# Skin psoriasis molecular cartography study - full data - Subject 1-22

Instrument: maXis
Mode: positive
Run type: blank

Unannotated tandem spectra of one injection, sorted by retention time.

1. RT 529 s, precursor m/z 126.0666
strong (>30%): 126.0657
medium (5-30%): 107.0550

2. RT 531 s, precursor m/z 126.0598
strong (>30%): 124.0889 110.0598 86.0382 85.0410

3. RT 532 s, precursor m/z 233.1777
strong (>30%): 175.1251 172.0472 148.0822 130.0224

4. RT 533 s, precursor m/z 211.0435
strong (>30%): 195.0097 168.0772 152.0061
medium (5-30%): 194.0154 169.0741 111.0503 102.0483

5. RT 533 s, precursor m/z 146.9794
strong (>30%): 146.9787 123.9635 104.0454
medium (5-30%): 105.9515 105.0428 103.0438

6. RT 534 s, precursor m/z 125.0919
strong (>30%): 124.0867
medium (5-30%): 125.0860
weak (<5%): 124.0392

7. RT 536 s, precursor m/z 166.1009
strong (>30%): 124.0861
medium (5-30%): 150.0544 125.0888 115.0527 97.0711

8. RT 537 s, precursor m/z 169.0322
strong (>30%): 169.0322 152.0051 151.0843 125.0792
medium (5-30%): 153.0041 151.0113

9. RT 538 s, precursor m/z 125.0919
strong (>30%): 96.0400 83.0629

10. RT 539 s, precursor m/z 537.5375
strong (>30%): 537.5297 282.2764
medium (5-30%): 489.7935 299.3036 283.2783 281.2950 168.0412
weak (<5%): 275.8091 272.2774 112.9996

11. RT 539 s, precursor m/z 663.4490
strong (>30%): 663.4470 608.3856 607.3915 551.3246 495.2623 439.2094 383.1422
medium (5-30%): 552.3333 233.1777 99.0816

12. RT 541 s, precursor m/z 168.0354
strong (>30%): 168.0341 151.0122 150.0684
medium (5-30%): 152.0068 125.0900

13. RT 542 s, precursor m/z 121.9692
strong (>30%): 122.0947 122.0695 121.9624

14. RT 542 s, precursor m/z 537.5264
strong (>30%): 537.5308 299.3061 282.2786
medium (5-30%): 283.2834 281.2943
weak (<5%): 495.3198 489.8025 382.8084 354.8152 274.7968

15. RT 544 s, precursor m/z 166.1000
strong (>30%): 166.0970
medium (5-30%): 124.0878
weak (<5%): 125.0942 121.0975

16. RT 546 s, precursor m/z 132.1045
strong (>30%): 86.0959

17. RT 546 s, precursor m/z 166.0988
strong (>30%): 166.0956
medium (5-30%): 124.0860
weak (<5%): 151.0050 148.0793 125.0775

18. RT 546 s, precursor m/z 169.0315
strong (>30%): 169.0342 151.0102
medium (5-30%): 157.9831 83.0587

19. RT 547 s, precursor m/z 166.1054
strong (>30%): 124.0862
medium (5-30%): 151.0099 148.0865 124.0451
weak (<5%): 163.8687

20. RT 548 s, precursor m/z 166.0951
strong (>30%): 166.0975
medium (5-30%): 124.0890
weak (<5%): 151.0094 149.0792 125.0686 121.9744 107.0575

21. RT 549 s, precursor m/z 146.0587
strong (>30%): 146.0562 123.9638 121.9668 104.0473
medium (5-30%): 131.9631 130.0295 123.9149 103.9573 103.0485

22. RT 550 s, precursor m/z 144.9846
strong (>30%): 144.9828 121.9660
medium (5-30%): 131.9602 122.9717 119.9697 104.0457
weak (<5%): 121.8962

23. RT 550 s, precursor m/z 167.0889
strong (>30%): 124.0863
medium (5-30%): 151.0103 150.0586 126.0733 125.0734 124.1120

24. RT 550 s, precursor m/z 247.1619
strong (>30%): 222.0933 165.1118 162.0818 149.0962 126.0719 124.0906
medium (5-30%): 229.1086 207.1532 148.0855 125.0901

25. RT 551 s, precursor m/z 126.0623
strong (>30%): 126.0657
medium (5-30%): 108.0785

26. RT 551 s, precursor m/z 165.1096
strong (>30%): 165.1101 125.0704 124.0884

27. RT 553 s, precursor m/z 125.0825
strong (>30%): 124.0862
medium (5-30%): 125.0844
weak (<5%): 125.1097 124.0181

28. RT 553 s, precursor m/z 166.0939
strong (>30%): 166.0971
medium (5-30%): 124.0860
weak (<5%): 125.0819 107.9647

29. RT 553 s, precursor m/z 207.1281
strong (>30%): 207.1257 166.0963 165.1157
medium (5-30%): 190.1241 164.1187 124.0887
weak (<5%): 149.1193 148.0812

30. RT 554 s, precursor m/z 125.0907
strong (>30%): 124.0879
medium (5-30%): 125.0860
weak (<5%): 124.0275 123.9655

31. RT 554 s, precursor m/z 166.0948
strong (>30%): 166.0969
medium (5-30%): 124.0851
weak (<5%): 148.0894 126.0751

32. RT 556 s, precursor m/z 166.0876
strong (>30%): 124.0878
medium (5-30%): 151.0197 149.0708

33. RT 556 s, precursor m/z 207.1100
strong (>30%): 190.0527 166.0950 165.1118 150.0622 148.0850 124.0778

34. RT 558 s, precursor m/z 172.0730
strong (>30%): 130.0578 111.0544

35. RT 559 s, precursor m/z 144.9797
strong (>30%): 144.9823 121.9663
medium (5-30%): 104.0461 103.9614 103.9461

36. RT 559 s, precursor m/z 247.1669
strong (>30%): 165.1155 124.0861
medium (5-30%): 233.8980 228.1702 206.1424 158.0797

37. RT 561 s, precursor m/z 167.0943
strong (>30%): 167.0980 124.0874
medium (5-30%): 126.0868

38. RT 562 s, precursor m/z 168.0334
strong (>30%): 151.9940 151.0087 126.0725
medium (5-30%): 125.0808 85.0400

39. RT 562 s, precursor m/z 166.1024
strong (>30%): 125.0896 124.0850
medium (5-30%): 149.0903 123.0880

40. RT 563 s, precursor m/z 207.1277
strong (>30%): 190.0928 166.0939 165.1090 161.0853 125.0877 80.9462
medium (5-30%): 164.0760 130.0237

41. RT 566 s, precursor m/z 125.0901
strong (>30%): 125.0866
medium (5-30%): 97.0755
weak (<5%): 85.0366

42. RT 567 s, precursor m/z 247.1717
strong (>30%): 247.1682 124.0861
medium (5-30%): 206.1342 172.0916 148.0872

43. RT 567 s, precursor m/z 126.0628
strong (>30%): 126.0655
medium (5-30%): 84.0473

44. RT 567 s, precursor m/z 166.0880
strong (>30%): 124.0863
medium (5-30%): 148.0782 124.0197 120.0783

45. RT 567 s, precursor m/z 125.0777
strong (>30%): 107.0579

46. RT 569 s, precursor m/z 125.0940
strong (>30%): 83.0583

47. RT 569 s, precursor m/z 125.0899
strong (>30%): 83.0595
medium (5-30%): 85.0470

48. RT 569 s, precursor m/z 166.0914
strong (>30%): 148.0902 124.0879
medium (5-30%): 159.8221 126.0703 125.0798

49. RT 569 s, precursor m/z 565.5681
strong (>30%): 565.5720 310.3083 282.2752
medium (5-30%): 327.3312 311.3240 299.2983 283.2877 281.2973 255.0641 254.0486

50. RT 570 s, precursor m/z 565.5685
strong (>30%): 565.5604 310.3082 282.2761
medium (5-30%): 327.3324 311.3133 309.3254 299.3051 283.2804 281.2919 169.0357

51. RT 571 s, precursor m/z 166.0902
strong (>30%): 124.0870
medium (5-30%): 148.0847 125.0887 120.0855 85.0412

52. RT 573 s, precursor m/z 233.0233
strong (>30%): 231.1413 230.2045 215.0357 190.0175 174.0698 173.0283
medium (5-30%): 150.8687 86.0945

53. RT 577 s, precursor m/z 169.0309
strong (>30%): 169.0310
medium (5-30%): 153.0542 152.0067 151.0103 127.0888 110.0599 109.0017

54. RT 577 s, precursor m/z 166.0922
strong (>30%): 124.0889

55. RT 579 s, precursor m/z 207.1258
strong (>30%): 207.1240 165.1130
medium (5-30%): 190.1375 125.0910

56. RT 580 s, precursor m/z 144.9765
strong (>30%): 121.9662
medium (5-30%): 131.9612 104.0446 103.9571

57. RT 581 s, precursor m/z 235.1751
strong (>30%): 191.1216 191.0185 168.0281

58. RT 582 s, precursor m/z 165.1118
strong (>30%): 165.1117 124.0862
medium (5-30%): 125.0688

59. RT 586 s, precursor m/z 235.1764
strong (>30%): 168.0390 87.9795 86.0932
medium (5-30%): 191.0176 190.2112 190.0152 147.0177

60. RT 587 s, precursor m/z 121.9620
strong (>30%): 122.0971 122.0676 121.9717
medium (5-30%): 122.1272
